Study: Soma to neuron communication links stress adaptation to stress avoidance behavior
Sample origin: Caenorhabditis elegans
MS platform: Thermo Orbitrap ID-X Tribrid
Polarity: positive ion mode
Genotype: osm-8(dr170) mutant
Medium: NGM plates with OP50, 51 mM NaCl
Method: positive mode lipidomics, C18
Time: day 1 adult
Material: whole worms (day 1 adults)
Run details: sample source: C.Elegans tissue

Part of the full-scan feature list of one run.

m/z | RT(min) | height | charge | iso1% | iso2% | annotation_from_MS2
308.1338 | 0.64 | 1.4e6 | - | - | - | C12H22NO8+
283.1750 | 0.64 | 1.4e6 | - | - | - |
416.2274 | 0.67 | 1.4e6 | 1 | 26 | - |
302.1961 | 0.67 | 1.2e6 | 1 | 12 | - | C15H28NO5+
272.1855 | 0.69 | 4.2e7 | - | - | - |
474.2847 | 0.69 | 4.0e7 | 1 | 30 | 5 |
346.2222 | 0.69 | 4.0e6 | 1 | 21 | - |
616.3839 | 0.69 | 1.9e6 | 1 | 46 | - |
441.3322 | 0.72 | 3.2e6 | 1 | 24 | - | C24H45N2O5+
514.3161 | 0.72 | 1.7e6 | 1 | 22 | - |
286.2011 | 0.72 | 1.6e6 | - | - | - | C15H28NO4+
305.1568 | 0.72 | 1.4e6 | - | - | - |
518.3109 | 0.72 | 1.2e6 | 1 | 26 | - |
261.1306 | 0.72 | 1.1e6 | - | - | - |
437.1931 | 0.75 | 1.9e7 | 1 | 28 | 4 |
453.1671 | 0.75 | 1.6e7 | 1 | 26 | 5 |
867.3710 | 0.75 | 4.0e6 | 1 | 55 | 17 |
258.1810 | 0.75 | 3.6e6 | - | - | - |
270.2038 | 0.75 | 1.7e6 | - | - | - |
267.0602 | 0.75 | 1.1e6 | - | - | - |
360.2378 | 0.77 | 6.2e6 | 1 | 19 | - | C18H34NO6+
338.1935 | 0.77 | 5.6e6 | 1 | 13 | - |
274.1759 | 0.77 | 4.0e6 | - | - | - |
313.0892 | 0.77 | 2.8e6 | 1 | 12 | - | C12H18NaO8+
296.1579 | 0.77 | 2.0e6 | - | - | - |
314.2325 | 0.77 | 1.6e6 | - | - | - | C17H32NO4+
585.3743 | 0.77 | 1.5e6 | 1 | 28 | - |
316.1994 | 0.77 | 1.5e6 | - | - | - |
316.2117 | 0.80 | 2.4e8 | 1 | 17 | 1 |
485.3582 | 0.80 | 2.7e7 | 1 | 28 | 5 | C26H49N2O6+
555.3637 | 0.80 | 3.5e6 | 1 | 32 | 6 |
362.7588 | 0.80 | 2.1e6 | 2 | 40 | - |
273.1670 | 0.80 | 1.4e6 | 1 | 14 | - |
260.2218 | 0.80 | 1.4e6 | - | - | - |
529.3843 | 0.80 | 1.4e6 | 1 | 26 | - | C28H53N2O7+
393.2494 | 0.82 | 2.6e6 | - | - | - |
629.4004 | 0.82 | 1.6e6 | 1 | 49 | - |
548.2833 | 0.82 | 1.0e6 | - | - | - |
251.1852 | 0.85 | 3.2e6 | 1 | 14 | 26 |
643.4162 | 0.85 | 1.2e6 | 1 | 37 | - |
